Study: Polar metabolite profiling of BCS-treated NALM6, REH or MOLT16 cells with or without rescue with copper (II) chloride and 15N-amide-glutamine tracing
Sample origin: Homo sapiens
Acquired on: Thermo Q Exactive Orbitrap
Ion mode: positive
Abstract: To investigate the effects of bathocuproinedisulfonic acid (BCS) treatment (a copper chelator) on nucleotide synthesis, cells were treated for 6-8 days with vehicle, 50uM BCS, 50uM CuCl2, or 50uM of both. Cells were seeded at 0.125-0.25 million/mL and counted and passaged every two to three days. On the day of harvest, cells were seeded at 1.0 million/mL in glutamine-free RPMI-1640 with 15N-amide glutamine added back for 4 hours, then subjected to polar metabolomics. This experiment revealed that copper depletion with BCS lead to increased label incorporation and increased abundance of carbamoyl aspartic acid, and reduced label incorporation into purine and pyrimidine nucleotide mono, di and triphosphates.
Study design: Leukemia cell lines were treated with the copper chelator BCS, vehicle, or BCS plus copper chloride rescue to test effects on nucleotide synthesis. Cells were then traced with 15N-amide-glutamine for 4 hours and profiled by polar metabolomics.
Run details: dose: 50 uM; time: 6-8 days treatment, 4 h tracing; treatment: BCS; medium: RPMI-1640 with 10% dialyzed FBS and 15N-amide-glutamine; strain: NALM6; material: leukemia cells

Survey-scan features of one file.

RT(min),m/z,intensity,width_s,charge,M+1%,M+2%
1.89,295.189,2.6e5,23,-,-,-
1.89,412.388,2.3e5,25,-,-,-
1.89,291.252,1.8e5,19,-,-,-
1.89,370.330,1.4e5,28,-,-,-
1.89,488.357,1.3e5,12,-,-,-
1.89,308.278,1.3e5,28,-,-,-
1.89,741.557,9.6e4,15,-,-,-
1.91,343.152,6.4e5,29,1,24,-
1.91,360.179,5.0e5,23,-,-,-
1.91,689.553,3.0e5,29,-,-,-
1.91,237.112,2.3e5,15,-,-,-
1.91,293.173,2.1e5,12,-,-,-
1.91,485.357,2.0e5,17,-,-,-
1.91,87.175,1.8e5,25,-,-,-
1.91,870.988,1.7e5,26,-,-,-
1.91,369.236,1.6e5,12,-,-,-
1.91,288.252,1.4e5,28,-,-,-
1.91,269.210,1.3e5,28,-,-,-
1.91,247.226,9.5e4,9,-,-,-
1.94,84.507,4.5e5,47,-,-,-
1.94,675.537,3.9e5,23,-,-,-
1.94,530.288,3.4e5,17,-,-,-
1.94,572.333,2.4e5,22,-,-,-
1.94,362.757,2.0e5,18,-,-,-
1.94,193.122,1.9e5,31,-,-,-
1.94,242.175,1.7e5,54,-,-,-
1.94,449.348,1.5e5,16,-,-,-
1.94,368.314,1.2e5,19,-,-,-
1.94,77.038,1.2e5,35,-,-,-
1.94,293.194,1.2e5,7,-,-,-
1.94,550.352,1.1e5,12,-,-,-
1.94,223.169,9.9e4,12,-,-,-
1.96,441.125,4.5e5,20,1,32,-
1.96,105.033,4.2e5,26,-,-,-
1.96,648.626,1.8e5,53,-,-,-
1.96,269.137,1.6e5,22,-,-,-
1.96,195.138,1.6e5,31,-,-,-
1.96,181.122,1.5e5,37,-,-,-
1.96,471.071,1.4e5,15,-,-,-
1.96,476.090,1.3e5,17,-,-,-
1.96,387.191,1.3e5,7,-,-,-
1.96,249.184,1.3e5,19,-,-,-
1.96,84.731,1.1e5,32,-,-,-
1.96,213.149,1.1e5,10,-,-,-
1.96,502.293,9.9e4,13,-,-,-
1.96,235.169,8.5e4,13,-,-,-
1.98,814.682,2.8e5,56,-,-,-
1.98,309.226,2.2e5,35,-,-,-
1.98,167.107,1.9e5,49,-,-,-
1.98,501.115,1.8e5,15,-,-,-
1.98,549.979,1.1e5,18,-,-,-
1.98,247.087,1.0e5,163,-,-,-
1.98,101.060,1.0e5,18,-,-,-
2.01,112.087,4.3e5,18,-,-,-
2.01,522.355,4.1e5,23,1,34,-
2.01,122.071,3.6e5,38,-,-,-
2.01,153.113,2.2e5,10,-,-,-
2.01,138.103,2.1e5,26,-,-,-
2.01,179.093,1.9e5,16,-,-,-
2.01,373.174,1.8e5,35,-,-,-
2.01,255.158,1.6e5,21,-,-,-
2.01,254.211,1.3e5,29,-,-,-
2.01,265.179,1.2e5,26,-,-,-
2.01,384.294,1.1e5,12,-,-,-
2.01,717.586,1.1e5,21,-,-,-
2.03,214.180,4.0e5,49,-,-,-
2.03,200.165,1.3e5,61,-,-,-
2.03,272.185,1.0e5,13,-,-,-
2.06,126.103,3.8e5,10,-,-,-
2.06,356.012,1.7e5,16,-,-,-
2.06,487.099,1.4e5,18,-,-,-
2.06,99.055,1.4e5,18,-,-,-
2.06,211.133,1.3e5,21,-,-,-
2.06,295.210,1.2e5,31,-,-,-
2.06,760.633,1.2e5,10,-,-,-
2.06,185.117,1.1e5,16,-,-,-
2.06,137.096,1.1e5,52,-,-,-
2.06,258.205,1.1e5,15,-,-,-
2.06,524.335,1.1e5,12,-,-,-
2.06,114.037,9.1e4,12,-,-,-
2.08,251.184,5.0e5,21,-,-,-
2.08,378.986,2.6e5,25,-,-,-
2.08,211.169,2.5e5,46,-,-,-
2.08,544.341,2.4e5,25,-,-,-
2.08,163.133,2.1e5,55,-,-,-
2.08,192.138,2.1e5,31,-,-,-
2.08,393.157,2.0e5,25,-,-,-
2.08,352.131,1.6e5,15,-,-,-
2.08,272.221,1.3e5,31,-,-,-
2.08,564.357,1.3e5,15,-,-,-
2.08,91.054,1.2e5,38,-,-,-
2.08,240.195,1.2e5,19,-,-,-
2.08,228.232,1.1e5,18,-,-,-
2.08,123.117,9.7e4,41,-,-,-
2.11,193.159,2.6e5,35,-,-,-
2.11,357.086,2.5e5,21,-,-,-
2.11,175.148,2.1e5,41,-,-,-
2.11,473.082,2.1e5,21,-,-,-
2.11,520.333,1.7e5,18,-,-,-
2.11,225.148,1.1e5,21,-,-,-
2.11,225.196,7.5e4,7,-,-,-
2.13,229.198,4.6e5,44,-,-,-
2.13,216.195,3.4e5,24,-,-,-
2.13,476.305,2.2e5,18,-,-,-
2.13,211.096,2.2e5,28,-,-,-
2.13,217.107,1.9e5,29,-,-,-
2.13,250.062,1.6e5,15,-,-,-
2.13,444.031,1.1e5,27,-,-,-
2.13,737.575,1.0e5,15,-,-,-
2.16,198.185,4.8e5,25,-,-,-
2.16,309.125,3.3e5,19,-,-,-
2.16,237.169,1.9e5,22,-,-,-
2.16,502.243,1.1e5,118,-,-,-
2.18,302.242,2.8e5,19,-,-,-
2.18,209.154,2.3e5,51,-,-,-
2.18,208.169,1.8e5,27,-,-,-
2.18,181.159,1.3e5,40,-,-,-
2.18,209.060,1.2e5,23,-,-,-
2.18,288.288,1.2e5,19,-,-,-
2.18,816.698,9.6e4,7,-,-,-
2.20,123.092,1.2e5,121,-,-,-
2.20,297.133,1.1e5,111,-,-,-
2.20,227.164,1.0e5,15,-,-,-
2.20,410.325,1.0e5,13,-,-,-
2.20,457.303,8.4e4,12,-,-,-
2.23,348.063,4.1e5,19,-,-,-
2.23,388.252,3.4e5,19,-,-,-
2.23,180.175,2.7e5,19,-,-,-
2.23,432.278,2.7e5,18,-,-,-
2.23,358.366,2.5e5,57,-,-,-
2.23,343.293,2.2e5,19,-,-,-
2.23,123.080,1.9e5,54,-,-,-
2.23,236.047,1.4e5,22,-,-,-
2.23,517.121,1.3e5,7,-,-,-
2.23,266.172,1.2e5,13,-,-,-
2.23,153.091,1.1e5,68,-,-,-
2.23,128.107,1.1e5,118,-,-,-
2.23,413.020,1.0e5,9,-,-,-
2.23,357.277,9.0e4,10,-,-,-
2.23,461.206,7.8e4,12,-,-,-
2.25,163.148,1.9e5,24,-,-,-
2.25,164.143,1.1e5,105,-,-,-
2.25,260.257,1.0e5,15,-,-,-
2.25,395.993,9.6e4,9,-,-,-
2.25,256.226,7.3e4,19,-,-,-
2.28,344.226,5.0e5,18,-,-,-
2.28,702.535,1.7e5,27,-,-,-
2.28,135.102,1.2e5,25,-,-,-
2.28,300.288,1.2e5,21,-,-,-
2.28,133.101,1.1e5,31,-,-,-
2.28,184.170,1.0e5,13,-,-,-
2.28,537.193,7.9e4,151,-,-,-
2.30,230.174,3.3e5,15,-,-,-
2.30,193.144,3.1e5,16,-,-,-
2.30,155.107,1.7e5,40,-,-,-
2.30,327.199,1.2e5,9,-,-,-
2.30,205.086,1.1e5,141,-,-,-
2.33,157.135,4.8e5,19,-,-,-
2.33,283.174,4.7e5,15,-,-,-
2.33,453.342,3.0e5,15,1,28,-
2.33,180.102,2.2e5,25,-,-,-
2.33,516.009,1.3e5,12,-,-,-
2.33,274.273,1.1e5,34,-,-,-
2.33,282.278,7.7e4,7,-,-,-
2.33,728.554,7.6e4,30,-,-,-
2.35,300.200,6.0e5,15,-,-,-
2.35,427.094,1.9e5,13,-,-,-
2.35,136.076,1.3e5,37,-,-,-
2.35,156.081,1.2e5,19,-,-,-
2.35,156.138,1.1e5,43,-,-,-
2.35,400.242,1.0e5,18,-,-,-
2.38,222.031,5.0e5,12,-,-,-
2.38,224.028,1.5e5,10,-,-,-
2.38,202.087,1.2e5,21,-,-,-
2.38,156.102,9.4e4,12,-,-,-
2.38,294.115,8.5e4,46,-,-,-
2.38,147.080,8.3e4,10,-,-,-
2.38,536.166,7.9e4,9,-,-,-
2.38,135.117,7.1e4,21,-,-,-
2.40,256.175,4.3e5,13,-,-,-
2.40,196.097,3.5e5,16,-,-,-
2.40,221.169,1.7e5,19,-,-,-
2.40,219.057,1.6e5,13,-,-,-
2.40,183.102,1.3e5,40,-,-,-
2.40,219.112,1.2e5,22,-,-,-
2.40,184.061,1.1e5,13,-,-,-
2.40,280.099,8.6e4,61,-,-,-
2.43,445.051,5.3e5,10,1,22,-
2.43,198.149,4.4e5,9,-,-,-
2.43,336.063,3.0e5,6,-,-,-
2.43,302.195,2.2e5,12,-,-,-
2.43,365.007,2.1e5,7,-,-,-
2.43,216.159,1.7e5,7,-,-,-
2.43,367.004,1.6e5,12,-,-,-
2.43,174.149,1.6e5,15,-,-,-
2.43,258.169,1.2e5,37,-,-,-
2.43,462.966,1.0e5,57,-,-,-
2.43,101.060,7.6e4,19,-,-,-
2.45,528.180,4.3e5,6,-,-,-
2.45,177.066,2.1e5,12,-,-,-
2.45,240.063,1.5e5,10,-,-,-
2.45,151.087,1.4e5,21,-,-,-
2.45,177.112,1.3e5,16,-,-,-
2.45,163.112,1.2e5,178,-,-,-
2.48,133.076,3.4e5,9,-,-,-
2.48,212.149,2.5e5,21,-,-,-
2.48,169.086,1.5e5,71,-,-,-
2.48,120.068,1.2e5,19,-,-,-
2.50,470.067,6.5e5,9,-,-,-
2.50,209.117,8.7e4,10,-,-,-
2.52,190.098,1.7e5,19,-,-,-
2.52,420.317,1.4e5,165,-,-,-
2.52,818.634,1.2e5,37,-,-,-
2.52,506.256,1.1e5,128,-,-,-
2.52,130.123,8.8e4,10,-,-,-
2.55,121.076,5.1e5,27,-,-,-
2.55,154.097,2.0e5,9,-,-,-
2.55,136.063,1.6e5,12,-,-,-
2.55,175.098,1.6e5,18,-,-,-
2.55,148.087,1.5e5,40,-,-,-
2.55,164.082,1.1e5,43,-,-,-
2.55,184.133,8.4e4,39,-,-,-
2.55,191.143,6.2e4,25,-,-,-
2.57,208.016,2.1e5,16,-,-,-
2.57,182.093,8.7e4,36,-,-,-
2.57,305.249,7.3e4,12,-,-,-
2.57,203.062,7.0e4,21,-,-,-
2.60,227.175,1.4e5,37,-,-,-
2.60,124.076,8.4e4,19,-,-,-
2.60,181.026,6.0e4,10,-,-,-
2.62,98.071,6.2e5,7,-,-,-
2.62,194.081,2.0e5,18,-,-,-
2.62,160.076,9.0e4,19,-,-,-
2.65,294.053,4.1e5,22,-,-,-
2.65,431.035,3.8e5,34,-,-,-
2.65,103.087,3.1e5,7,-,-,-
2.65,457.303,9.0e4,83,-,-,-
2.65,568.990,8.9e4,22,-,-,-
2.67,168.123,3.6e5,21,-,-,-
2.67,387.111,8.2e4,21,-,-,-
2.70,89.060,1.3e5,30,-,-,-
2.70,260.185,8.1e4,19,-,-,-
2.72,138.091,1.8e5,55,-,-,-
2.72,461.358,1.7e5,114,-,-,-
2.72,300.090,9.5e4,21,-,-,-
2.72,432.038,8.4e4,25,-,-,-
2.72,136.100,7.6e4,13,-,-,-
2.72,351.080,7.3e4,16,-,-,-
2.72,155.093,6.1e4,7,-,-,-
2.72,254.211,6.1e4,21,-,-,-
2.72,112.076,5.7e4,28,-,-,-
2.75,366.073,3.3e5,27,-,-,-
2.75,283.091,9.0e4,19,-,-,-
2.75,156.102,8.7e4,37,-,-,-
2.75,133.101,6.5e4,22,-,-,-
2.75,385.272,6.4e4,9,-,-,-
2.75,165.048,6.1e4,6,-,-,-
2.77,130.086,3.4e5,45,-,-,-
2.77,128.082,6.2e4,9,-,-,-
2.80,129.102,7.9e4,135,-,-,-
2.80,302.195,6.2e4,18,-,-,-
2.80,445.977,6.0e4,16,-,-,-
2.80,156.077,5.9e4,7,-,-,-
2.82,170.045,4.2e5,22,-,-,-
2.82,197.092,1.0e5,58,-,-,-
2.82,468.973,7.7e4,27,-,-,-
2.85,298.095,5.1e5,25,1,11,-
2.85,188.056,2.2e5,30,-,-,-
2.85,100.076,1.3e5,61,-,-,-
2.85,208.154,1.3e5,25,-,-,-
2.85,299.086,1.1e5,25,-,-,-
2.85,169.097,1.1e5,45,-,-,-
2.85,102.128,9.9e4,74,-,-,-
2.85,355.004,6.4e4,12,-,-,-
2.85,130.123,6.3e4,27,-,-,-
2.87,268.959,1.5e5,42,-,-,-
2.87,196.017,9.2e4,64,-,-,-
2.87,324.063,7.5e4,37,-,-,-
2.87,142.086,6.6e4,49,-,-,-
2.87,475.011,5.7e4,10,-,-,-
2.90,102.055,5.8e5,27,-,-,-
2.90,227.066,2.6e5,18,-,-,-
2.90,183.077,1.3e5,24,-,-,-
2.90,445.177,6.1e4,12,-,-,-
2.92,134.081,3.0e5,18,-,-,-
2.92,341.042,2.2e5,21,-,-,-
2.92,295.210,7.4e4,19,-,-,-
2.92,184.061,6.5e4,33,-,-,-
2.95,89.071,1.6e5,45,-,-,-
2.95,256.092,1.6e5,16,-,-,-
2.95,323.032,8.4e4,18,-,-,-
2.95,178.098,7.9e4,22,-,-,-
2.95,412.388,7.1e4,30,-,-,-
2.95,315.173,6.9e4,30,-,-,-
2.97,355.062,2.0e5,19,-,-,-
2.97,90.055,1.0e5,25,-,-,-
2.97,409.014,8.8e4,16,-,-,-
2.97,248.077,8.3e4,33,-,-,-
2.97,290.268,8.1e4,42,-,-,-
2.97,396.084,6.5e4,16,-,-,-
3.00,332.330,3.3e5,58,1,28,-
3.00,475.073,1.3e5,22,-,-,-
3.00,523.079,1.1e5,34,-,-,-
3.00,761.987,8.1e4,19,-,-,-
3.00,528.181,6.7e4,18,-,-,-
3.02,470.067,2.5e5,12,-,-,-
3.02,721.503,1.5e5,118,-,-,-
3.02,142.123,1.2e5,98,-,-,-
3.02,200.056,1.1e5,22,-,-,-
3.02,123.040,1.1e5,93,-,-,-
3.02,253.190,7.1e4,19,-,-,-
3.02,337.102,5.7e4,13,-,-,-
3.05,170.118,2.7e5,27,-,-,-
3.05,202.180,1.1e5,105,-,-,-
3.05,128.143,8.7e4,86,-,-,-
3.07,167.093,1.8e5,19,-,-,-
3.07,234.076,1.1e5,58,-,-,-
3.07,188.128,1.1e5,46,-,-,-
3.07,461.206,8.3e4,19,-,-,-
3.07,216.086,7.1e4,12,-,-,-
3.07,730.570,6.6e4,19,-,-,-
3.07,781.587,6.2e4,16,-,-,-
3.10,170.093,1.4e5,28,-,-,-
3.10,114.055,1.2e5,33,-,-,-
3.10,253.127,7.1e4,15,-,-,-
3.10,160.061,7.1e4,24,-,-,-
3.10,84.056,6.4e4,12,-,-,-
3.12,132.066,2.7e5,28,-,-,-
3.12,232.081,2.6e5,25,-,-,-
3.12,271.092,1.6e5,30,-,-,-
3.12,296.059,9.6e4,15,-,-,-
3.12,218.083,8.7e4,15,-,-,-
3.12,207.018,5.6e4,25,-,-,-
3.15,164.067,1.2e5,82,-,-,-
3.15,198.076,8.1e4,21,-,-,-
3.15,161.165,7.5e4,51,-,-,-
3.15,238.089,6.2e4,46,-,-,-
3.17,148.097,1.1e5,16,-,-,-
3.17,504.887,7.1e4,10,-,-,-
3.22,259.128,8.7e4,19,-,-,-
3.22,187.072,7.1e4,7,-,-,-
3.22,172.061,6.8e4,12,-,-,-
3.25,85.076,6.2e5,9,-,-,-
3.25,166.098,3.2e5,50,-,-,-
3.27,217.070,1.1e5,18,-,-,-
3.27,500.875,8.5e4,16,-,-,-
3.27,325.101,7.9e4,30,-,-,-
3.30,498.879,3.2e5,34,-,-,-
3.30,303.070,1.5e5,21,-,-,-
3.30,396.197,6.5e4,30,-,-,-
3.30,283.091,6.1e4,19,-,-,-
3.32,207.074,1.7e5,15,-,-,-
3.32,316.064,1.6e5,46,-,-,-
3.32,204.123,1.6e5,37,-,-,-
3.32,147.077,1.0e5,21,-,-,-
3.32,158.118,9.1e4,61,-,-,-
3.32,942.815,8.6e4,7,-,-,-
3.32,111.092,7.2e4,13,-,-,-
3.32,326.104,5.5e4,10,-,-,-
3.34,239.175,2.9e5,29,-,-,-
3.34,243.111,2.2e5,16,-,-,-
3.34,218.066,1.9e5,22,-,-,-
3.34,139.087,1.5e5,40,-,-,-
3.34,126.066,1.2e5,82,-,-,-
3.34,193.108,1.0e5,12,-,-,-
3.34,164.082,9.1e4,9,-,-,-
3.34,139.098,8.3e4,42,-,-,-
3.34,165.077,7.4e4,7,-,-,-
3.34,188.092,7.3e4,24,-,-,-
3.34,254.107,5.5e4,33,-,-,-
3.37,277.218,1.1e5,38,-,-,-
3.37,472.915,9.5e4,21,-,-,-
3.39,142.050,2.4e5,31,-,-,-
3.39,172.116,7.8e4,28,-,-,-
3.39,186.089,6.4e4,6,-,-,-
3.42,910.846,5.1e5,22,1,31,35
3.42,311.170,4.3e5,23,-,-,-
3.42,222.097,2.2e5,21,-,-,-
3.42,288.070,1.8e5,16,-,-,-
3.42,157.061,1.8e5,21,-,-,-
3.42,306.081,1.7e5,16,-,-,-
3.42,126.055,1.4e5,33,-,-,-
3.42,442.911,9.0e4,26,-,-,-
3.42,194.118,9.0e4,61,-,-,-
3.42,120.068,7.9e4,10,-,-,-
3.44,100.039,2.2e5,19,-,-,-
3.44,480.948,1.3e5,61,-,-,-
3.44,146.118,9.3e4,18,-,-,-
3.44,213.059,6.4e4,7,-,-,-
3.47,152.071,4.2e5,16,-,-,-
3.47,121.040,9.4e4,19,-,-,-
3.47,245.065,9.2e4,13,-,-,-
3.49,214.071,1.8e5,37,-,-,-
3.49,201.087,9.2e4,35,-,-,-
3.52,894.846,2.9e5,19,1,35,45
3.52,232.154,2.1e5,21,-,-,-
3.52,118.123,1.3e5,19,-,-,-
3.52,134.060,1.1e5,16,-,-,-
3.52,244.081,7.0e4,32,-,-,-
3.52,353.115,6.9e4,22,-,-,-
